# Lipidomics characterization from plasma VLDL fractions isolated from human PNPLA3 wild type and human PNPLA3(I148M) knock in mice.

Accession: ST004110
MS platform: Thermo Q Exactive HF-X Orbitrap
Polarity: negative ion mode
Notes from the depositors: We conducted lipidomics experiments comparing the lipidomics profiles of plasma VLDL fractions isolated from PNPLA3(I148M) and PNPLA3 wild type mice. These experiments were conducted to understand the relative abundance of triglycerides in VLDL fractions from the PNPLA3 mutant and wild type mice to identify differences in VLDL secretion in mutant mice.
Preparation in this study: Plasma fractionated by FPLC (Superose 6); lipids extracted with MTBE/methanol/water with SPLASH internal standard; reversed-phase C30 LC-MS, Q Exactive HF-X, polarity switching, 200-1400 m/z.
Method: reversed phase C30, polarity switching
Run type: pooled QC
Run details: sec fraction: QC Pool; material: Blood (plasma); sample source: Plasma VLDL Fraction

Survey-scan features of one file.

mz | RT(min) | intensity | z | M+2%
247.7938 | 22.50 | 1.1e5 | - | -
480.9592 | 22.50 | 9.7e4 | - | -
625.5775 | 22.51 | 4.1e5 | - | -
248.8298 | 22.51 | 1.3e5 | - | -
609.5638 | 22.51 | 1.2e5 | - | -
542.8554 | 22.51 | 1.0e5 | - | -
204.9401 | 22.51 | 9.7e4 | - | -
470.9130 | 22.51 | 9.3e4 | - | -
262.1238 | 22.51 | 9.3e4 | - | -
249.1179 | 22.52 | 1.3e5 | - | -
501.4414 | 22.52 | 1.2e5 | - | -
669.6293 | 22.53 | 2.1e5 | - | -
765.7336 | 22.53 | 1.5e5 | 1 | -
243.0606 | 22.53 | 1.0e5 | - | -
239.1293 | 22.53 | 1.0e5 | - | -
873.9026 | 22.54 | 1.0e5 | - | -
972.0124 | 22.54 | 9.5e4 | - | -
280.9309 | 22.54 | 9.2e4 | - | -
543.0274 | 22.55 | 2.4e5 | - | -
249.0093 | 22.55 | 2.0e5 | - | -
753.7238 | 22.56 | 1.4e5 | - | -
428.9637 | 22.57 | 2.0e5 | - | -
490.8586 | 22.57 | 9.7e4 | - | -
504.8769 | 22.57 | 1.0e5 | - | -
249.0227 | 22.57 | 9.6e4 | - | -
798.6072 | 22.59 | 9.0e4 | - | -
443.3735 | 22.60 | 9.4e4 | - | -
505.9037 | 22.61 | 9.2e4 | - | -
472.4075 | 22.61 | 9.0e4 | 2 | -
653.6092 | 22.62 | 3.5e5 | - | -
369.3376 | 22.62 | 1.0e5 | - | -
239.1293 | 22.62 | 9.9e4 | - | -
221.1542 | 22.64 | 1.3e5 | - | -
581.5548 | 22.64 | 1.1e5 | - | -
947.9378 | 22.64 | 1.1e5 | - | -
429.3572 | 22.65 | 1.1e5 | - | -
584.8411 | 22.65 | 9.3e4 | - | -
248.9489 | 22.65 | 2.0e5 | - | -
294.1794 | 22.65 | 1.5e5 | - | -
781.7557 | 22.65 | 1.1e5 | - | -
249.4394 | 22.66 | 9.9e4 | - | -
248.9442 | 22.67 | 3.5e5 | - | -
697.6606 | 22.67 | 1.7e5 | - | -
249.0231 | 22.67 | 1.0e5 | - | -
1127.0096 | 22.67 | 9.8e4 | - | -
752.7220 | 22.68 | 3.1e5 | - | -
919.9060 | 22.68 | 1.6e5 | - | -
236.1055 | 22.68 | 1.4e5 | - | -
269.1401 | 22.68 | 1.1e5 | - | -
548.8829 | 22.68 | 9.8e4 | - | -
232.9316 | 22.69 | 1.4e5 | - | -
892.8784 | 22.69 | 1.3e5 | - | -
738.7061 | 22.69 | 1.2e5 | - | -
497.4208 | 22.69 | 1.0e5 | - | -
358.0857 | 22.69 | 9.9e4 | - | -
809.7869 | 22.69 | 9.3e4 | - | -
710.6759 | 22.70 | 1.3e5 | - | -
821.7963 | 22.70 | 1.0e5 | - | -
372.1266 | 22.70 | 9.3e4 | - | -
766.7366 | 22.71 | 9.6e4 | - | -
399.1502 | 22.71 | 9.6e4 | - | -
525.4518 | 22.71 | 9.0e4 | - | -
793.7649 | 22.72 | 1.3e5 | 1 | -
458.3919 | 22.72 | 1.3e5 | - | -
426.9852 | 22.72 | 9.3e4 | - | -
249.1495 | 22.73 | 1.5e5 | - | -
281.9434 | 22.73 | 1.2e5 | - | -
466.9449 | 22.73 | 1.2e5 | - | -
471.1469 | 22.73 | 9.0e4 | - | -
248.9363 | 22.74 | 1.5e5 | - | -
225.1142 | 22.74 | 1.3e5 | - | -
297.1529 | 22.74 | 9.4e4 | - | -
701.5852 | 22.75 | 3.0e5 | - | -
440.4196 | 22.75 | 1.6e5 | - | -
578.8698 | 22.75 | 1.4e5 | - | -
278.1107 | 22.75 | 1.3e5 | - | -
229.0506 | 22.75 | 1.2e5 | - | -
380.9607 | 22.75 | 1.1e5 | - | -
874.9062 | 22.75 | 1.0e5 | - | -
304.1265 | 22.75 | 9.6e4 | - | -
303.1316 | 22.75 | 9.2e4 | - | -
593.5887 | 22.75 | 2.9e5 | - | -
511.4738 | 22.75 | 2.8e5 | 1 | -
413.0906 | 22.75 | 2.8e5 | - | -
803.8239 | 22.75 | 1.8e5 | - | -
706.7179 | 22.75 | 1.7e5 | - | -
510.8822 | 22.75 | 1.7e5 | - | -
929.9659 | 22.75 | 1.5e5 | 1 | -
734.7489 | 22.75 | 1.4e5 | - | -
538.9604 | 22.75 | 1.4e5 | - | -
402.8853 | 22.75 | 1.3e5 | - | -
376.9039 | 22.75 | 1.3e5 | - | -
484.4461 | 22.75 | 1.2e5 | - | -
666.6511 | 22.75 | 1.1e5 | - | -
963.9710 | 22.75 | 1.0e5 | - | -
361.1484 | 22.75 | 1.0e5 | - | -
776.7954 | 22.75 | 1.0e5 | - | -
495.4789 | 22.76 | 3.8e5 | - | -
509.4942 | 22.76 | 3.8e5 | - | -
539.5055 | 22.76 | 3.3e5 | - | -
